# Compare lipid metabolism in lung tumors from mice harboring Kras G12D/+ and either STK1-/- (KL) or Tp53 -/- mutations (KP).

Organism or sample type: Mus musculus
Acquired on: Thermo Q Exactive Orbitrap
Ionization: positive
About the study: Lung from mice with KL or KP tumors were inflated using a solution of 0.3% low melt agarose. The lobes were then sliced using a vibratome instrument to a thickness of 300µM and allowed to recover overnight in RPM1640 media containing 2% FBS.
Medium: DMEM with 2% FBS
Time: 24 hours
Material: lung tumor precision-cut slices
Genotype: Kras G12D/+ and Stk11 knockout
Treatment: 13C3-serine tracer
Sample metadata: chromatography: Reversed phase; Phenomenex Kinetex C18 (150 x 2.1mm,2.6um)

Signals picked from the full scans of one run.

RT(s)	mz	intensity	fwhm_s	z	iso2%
984	1072.908	8.0e5	14	1	-
985	789.778	2.1e6	12	1	84
985	797.804	8.6e5	11	1	-
985	775.731	4.6e6	11	1	-
986	779.744	6.0e6	13	-	-
986	774.727	3.5e6	13	-	-
986	862.750	2.0e6	12	-	-
986	746.681	2.0e6	20	-	-
986	1471.038	1.3e6	12	1	43
986	1050.927	1.2e6	13	-	-
986	773.663	9.0e5	12	-	-
986	864.800	7.7e5	23	-	-
986	579.513	6.8e5	7	-	-
987	601.519	1.3e6	13	1	-
987	1454.011	1.0e6	10	1	54
988	596.540	2.2e6	7	1	-
988	863.752	1.2e6	14	-	-
989	936.838	8.8e5	34	-	-
990	747.684	1.1e6	19	-	-
990	1128.316	3.7e6	7	1	106
990	670.634	1.0e6	7	1	-
991	989.699	1.7e6	24	1	-
991	905.793	8.0e5	10	1	-
991	903.786	7.0e5	10	-	-
991	937.841	6.9e5	15	-	-
991	902.781	6.6e5	12	-	-
992	939.786	1.2e6	26	-	-
992	635.597	1.0e6	9	-	-
993	1013.802	1.0e6	23	-	-
993	1010.792	7.3e5	23	-	-
993	548.531	6.5e5	7	-	-
993	915.684	1.3e6	26	-	-
993	901.716	1.3e6	27	-	-
993	551.480	9.7e5	7	1	-
994	973.725	6.1e6	26	1	28
994	992.709	2.3e6	22	1	25
994	858.825	5.9e5	12	1	-
995	734.629	7.0e5	10	-	-
995	531.504	6.5e5	6	-	-
996	980.864	1.6e6	44	-	-
996	1008.897	8.0e5	32	1	-
996	866.701	6.8e5	10	-	-
996	900.741	4.1e6	16	1	16
996	844.684	1.5e6	8	1	26
996	1001.790	1.3e6	18	1	-
996	940.792	8.5e5	21	-	-
997	904.726	1.3e6	26	-	-
998	930.754	2.3e6	13	1	30
998	1014.805	7.1e5	22	-	-
998	629.627	6.1e5	6	-	-
999	885.673	3.0e6	13	1	23
999	859.749	2.7e6	26	-	-
999	957.858	2.3e6	31	-	-
999	740.619	1.7e6	7	1	-
999	593.587	1.2e6	7	1	-
999	638.587	1.2e6	14	1	-
999	611.597	1.0e6	8	1	-
999	933.764	3.4e6	14	1	19
999	696.650	2.1e6	17	-	-
999	956.854	1.2e6	29	-	-
999	789.600	7.5e5	6	1	-
999	962.781	6.5e5	15	-	-
1000	936.777	7.7e5	19	-	-
1000	954.848	3.4e6	32	-	-
1000	856.739	3.0e6	28	-	-
1000	860.752	1.6e6	26	-	-
1000	958.861	1.4e6	33	1	27
1000	981.867	1.2e6	47	-	-
1000	628.624	1.2e6	7	-	-
1001	784.645	7.3e6	9	1	16
1001	840.766	1.6e6	16	1	39
1001	661.613	1.5e6	18	-	-
1002	925.767	1.5e6	9	-	-
1003	1018.785	4.2e6	14	-	-
1003	1020.792	1.5e6	14	-	-
1003	1021.796	6.0e6	12	1	26
1003	680.691	5.9e6	8	-	-
1003	955.852	2.6e6	28	-	-
1003	724.717	6.0e5	10	-	-
1004	682.698	7.3e6	7	1	10
1004	681.695	5.5e6	7	-	-
1004	834.791	1.5e6	21	1	-
1004	1078.932	1.2e6	23	-	-
1004	1019.789	3.3e6	13	-	-
1005	927.774	1.0e6	21	1	-
1005	902.720	6.7e6	26	1	-
1005	715.584	6.8e5	8	1	-
1006	918.695	1.8e6	25	1	-
1006	555.513	1.5e6	10	1	-
1006	865.769	1.2e6	11	-	-
1006	858.745	6.6e5	23	-	-
1007	815.700	5.8e6	2	1	-
1007	813.684	3.4e6	2	1	-
1007	759.573	2.9e6	2	-	-
1007	650.645	1.6e6	3	-	-
1007	807.573	1.4e6	2	1	-
1007	632.634	1.3e6	2	-	-
1007	697.653	1.1e6	17	-	-
1007	740.523	8.5e5	3	-	-
1007	880.760	7.0e5	7	-	-
